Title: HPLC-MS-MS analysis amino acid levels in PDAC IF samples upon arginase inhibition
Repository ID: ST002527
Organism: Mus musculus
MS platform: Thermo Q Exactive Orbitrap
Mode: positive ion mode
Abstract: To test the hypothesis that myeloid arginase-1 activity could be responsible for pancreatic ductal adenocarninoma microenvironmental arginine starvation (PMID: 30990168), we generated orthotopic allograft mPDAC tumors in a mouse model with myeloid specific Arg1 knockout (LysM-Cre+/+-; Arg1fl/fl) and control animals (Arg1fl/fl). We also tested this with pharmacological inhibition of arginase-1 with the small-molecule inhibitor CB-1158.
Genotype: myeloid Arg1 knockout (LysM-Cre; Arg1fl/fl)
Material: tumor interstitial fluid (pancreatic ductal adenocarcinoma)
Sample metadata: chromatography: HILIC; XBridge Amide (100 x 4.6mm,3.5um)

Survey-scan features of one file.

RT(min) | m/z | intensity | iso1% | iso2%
3.77 | 349.211 | 8.1e4 | - | -
3.77 | 203.139 | 7.9e4 | - | -
3.77 | 278.209 | 7.7e4 | - | -
3.77 | 250.918 | 7.5e4 | - | -
3.77 | 277.084 | 7.5e4 | - | -
3.77 | 432.286 | 7.4e4 | - | -
3.77 | 472.310 | 6.9e4 | - | -
3.77 | 473.320 | 6.8e4 | - | -
3.77 | 198.052 | 6.4e4 | - | -
3.77 | 356.352 | 6.1e4 | - | -
3.77 | 331.130 | 5.6e4 | - | -
3.77 | 339.136 | 5.5e4 | - | -
3.77 | 346.258 | 3.1e4 | - | -
3.79 | 315.110 | 4.4e5 | - | -
3.79 | 431.206 | 4.4e5 | - | -
3.79 | 408.368 | 4.3e5 | 31 | -
3.79 | 225.196 | 3.8e5 | 19 | -
3.79 | 297.133 | 3.7e5 | 18 | -
3.79 | 365.185 | 3.3e5 | 22 | -
3.79 | 267.123 | 3.3e5 | - | -
3.79 | 381.159 | 3.1e5 | 25 | -
3.79 | 413.323 | 1.7e5 | - | -
3.79 | 121.065 | 1.6e5 | - | -
3.79 | 429.297 | 1.4e5 | - | -
3.79 | 346.331 | 1.4e5 | - | -
3.79 | 83.058 | 1.1e5 | - | -
3.79 | 149.096 | 1.1e5 | - | -
3.79 | 443.277 | 1.1e5 | - | -
3.79 | 455.346 | 9.8e4 | - | -
3.79 | 427.302 | 9.7e4 | - | -
3.79 | 314.280 | 7.9e4 | - | -
3.79 | 268.227 | 7.6e4 | - | -
3.79 | 308.222 | 7.4e4 | - | -
3.79 | 485.193 | 6.7e4 | - | -
3.79 | 439.339 | 5.7e4 | - | -
3.79 | 234.944 | 5.6e4 | - | -
3.79 | 369.169 | 5.3e4 | - | -
3.79 | 281.102 | 4.9e4 | - | -
3.79 | 360.221 | 4.8e4 | - | -
3.79 | 123.080 | 4.8e4 | - | -
3.79 | 439.162 | 4.6e4 | - | -
3.79 | 279.039 | 4.5e4 | - | -
3.79 | 412.289 | 4.4e4 | - | -
3.79 | 121.974 | 3.7e4 | - | -
3.79 | 369.263 | 3.7e4 | - | -
3.81 | 134.060 | 3.7e5 | - | -
3.81 | 448.232 | 3.7e5 | 28 | -
3.81 | 441.329 | 2.7e5 | - | -
3.81 | 242.211 | 2.3e5 | - | -
3.81 | 480.814 | 2.2e5 | 46 | -
3.81 | 477.357 | 1.2e5 | 61 | -
3.81 | 227.212 | 9.7e4 | - | -
3.81 | 391.341 | 8.1e4 | - | -
3.81 | 240.196 | 6.7e4 | - | -
3.81 | 427.246 | 6.1e4 | - | -
3.81 | 456.335 | 5.6e4 | - | -
3.81 | 411.287 | 5.3e4 | - | -
3.81 | 457.327 | 5.1e4 | - | -
3.81 | 272.059 | 5.0e4 | - | -
3.81 | 447.344 | 4.9e4 | - | -
3.81 | 123.117 | 4.6e4 | - | -
3.81 | 288.180 | 4.1e4 | - | -
3.84 | 211.169 | 4.2e5 | 17 | -
3.84 | 463.342 | 3.7e5 | 41 | -
3.84 | 371.279 | 3.0e5 | 25 | -
3.84 | 357.159 | 2.6e5 | - | -
3.84 | 229.180 | 2.0e5 | - | -
3.84 | 469.162 | 1.9e5 | 28 | -
3.84 | 341.185 | 1.9e5 | - | -
3.84 | 175.148 | 1.8e5 | - | -
3.84 | 458.801 | 1.1e5 | - | -
3.84 | 156.138 | 1.0e5 | - | -
3.84 | 427.313 | 8.6e4 | 42 | -
3.84 | 239.128 | 8.6e4 | - | -
3.84 | 376.175 | 8.3e4 | - | -
3.84 | 229.194 | 8.1e4 | - | -
3.84 | 439.115 | 6.1e4 | - | -
3.84 | 355.143 | 5.7e4 | - | -
3.84 | 348.154 | 3.9e4 | - | -
3.84 | 269.128 | 3.9e4 | - | -
3.84 | 137.096 | 3.8e4 | - | -
3.84 | 339.169 | 3.6e4 | - | -
3.84 | 451.300 | 3.4e4 | - | -
3.84 | 165.164 | 3.3e4 | - | -
3.86 | 193.159 | 3.3e5 | 11 | -
3.86 | 485.356 | 3.3e5 | 52 | -
3.86 | 418.186 | 1.5e5 | 29 | -
3.86 | 417.201 | 5.6e4 | - | -
3.86 | 427.328 | 5.6e4 | - | -
3.86 | 319.226 | 5.1e4 | - | -
3.86 | 343.248 | 4.7e4 | - | -
3.86 | 161.993 | 4.2e4 | - | -
3.86 | 151.148 | 3.6e4 | - | -
3.86 | 269.175 | 3.6e4 | - | -
3.86 | 397.104 | 3.2e4 | - | -
3.88 | 252.136 | 6.2e5 | 10 | -
3.88 | 236.162 | 5.6e5 | 12 | -
3.88 | 272.233 | 4.5e5 | 16 | -
3.88 | 316.321 | 3.3e5 | 23 | -
3.88 | 247.144 | 1.3e5 | - | -
